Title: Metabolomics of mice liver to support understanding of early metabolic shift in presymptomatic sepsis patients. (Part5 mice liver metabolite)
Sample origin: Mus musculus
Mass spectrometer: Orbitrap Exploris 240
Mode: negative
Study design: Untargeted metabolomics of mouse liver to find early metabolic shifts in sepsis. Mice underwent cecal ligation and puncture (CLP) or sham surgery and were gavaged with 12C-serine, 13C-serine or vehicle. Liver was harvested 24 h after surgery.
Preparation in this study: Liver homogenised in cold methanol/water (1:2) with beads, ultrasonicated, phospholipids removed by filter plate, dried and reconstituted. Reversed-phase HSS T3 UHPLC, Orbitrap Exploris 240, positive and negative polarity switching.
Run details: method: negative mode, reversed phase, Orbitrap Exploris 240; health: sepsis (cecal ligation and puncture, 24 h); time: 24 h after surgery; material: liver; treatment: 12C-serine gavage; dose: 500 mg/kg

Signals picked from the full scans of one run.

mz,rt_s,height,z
189.870,91,8.1e4,-
228.846,91,7.4e4,-
178.880,91,7.2e4,-
153.913,91,7.2e4,-
213.873,91,6.4e4,-
248.904,91,6.4e4,-
148.879,91,6.3e4,-
231.871,91,6.1e4,-
230.843,91,5.5e4,-
465.787,91,5.5e4,-
265.851,91,5.4e4,-
123.878,91,5.1e4,-
165.844,91,4.7e4,-
257.914,91,4.6e4,-
293.885,91,4.3e4,-
220.909,91,4.1e4,-
367.954,91,4.1e4,-
240.872,91,3.9e4,-
445.053,92,1.1e5,-
116.929,92,2.1e5,-
170.941,92,1.5e5,-
100.934,92,1.4e5,-
533.106,92,1.4e5,-
101.941,92,1.1e5,-
154.947,92,8.5e4,-
143.935,92,7.3e4,-
162.893,92,6.7e4,-
173.926,92,5.3e4,-
299.919,92,4.2e4,-
111.009,93,2.5e5,-
142.999,93,2.5e5,-
208.986,93,2.4e5,-
244.167,93,2.2e5,-
232.931,93,2.1e5,-
162.982,93,1.8e5,-
261.073,93,1.7e5,-
216.099,93,1.6e5,-
188.941,93,1.6e5,1
203.067,93,1.5e5,-
243.062,93,1.4e5,-
229.937,93,1.2e5,-
479.000,93,1.0e5,-
145.062,93,1.0e5,-
185.947,93,9.5e4,-
85.030,93,9.5e4,-
157.931,93,8.0e4,-
185.057,93,7.9e4,-
143.952,93,7.2e4,-
210.983,93,7.1e4,-
175.942,93,7.0e4,-
219.015,93,4.1e4,-
229.987,93,4.0e4,-
128.035,93,3.9e4,-
129.019,94,2.6e5,-
355.009,94,1.4e5,-
289.937,94,1.3e5,-
71.014,94,1.2e5,-
279.908,94,1.1e5,-
325.913,94,1.0e5,-
335.943,94,8.0e4,-
250.003,94,5.9e4,-
281.905,94,3.9e4,-
317.882,94,1.8e5,-
290.088,94,5.9e4,-
222.910,96,1.4e5,-
257.879,96,1.3e5,-
232.939,96,1.2e5,-
259.876,96,7.9e4,-
227.937,96,7.8e4,-
331.948,96,7.8e4,-
320.955,96,7.8e4,-
390.870,96,6.2e4,-
319.947,96,5.9e4,-
215.937,96,4.3e4,-
224.907,96,4.1e4,-
221.902,97,2.2e5,-
228.081,97,1.1e5,-
159.011,97,8.0e4,-
177.913,97,7.2e4,-
207.051,97,8.4e4,-
255.822,99,1.1e5,-
257.819,99,1.0e5,-
199.805,99,6.5e4,-
219.845,100,2.1e5,-
197.808,100,1.4e5,-
249.055,101,4.2e4,-
259.816,101,4.0e4,-
209.834,102,1.6e5,-
123.878,102,6.8e4,-
116.929,103,2.0e5,-
100.934,103,1.1e5,-
153.913,103,1.0e5,-
165.844,103,6.7e4,-
275.918,103,6.0e4,-
143.884,103,5.6e4,-
169.907,103,4.9e4,-
141.913,103,4.7e4,-
157.863,103,4.3e4,-
463.794,103,4.0e4,-
163.847,104,2.0e5,-
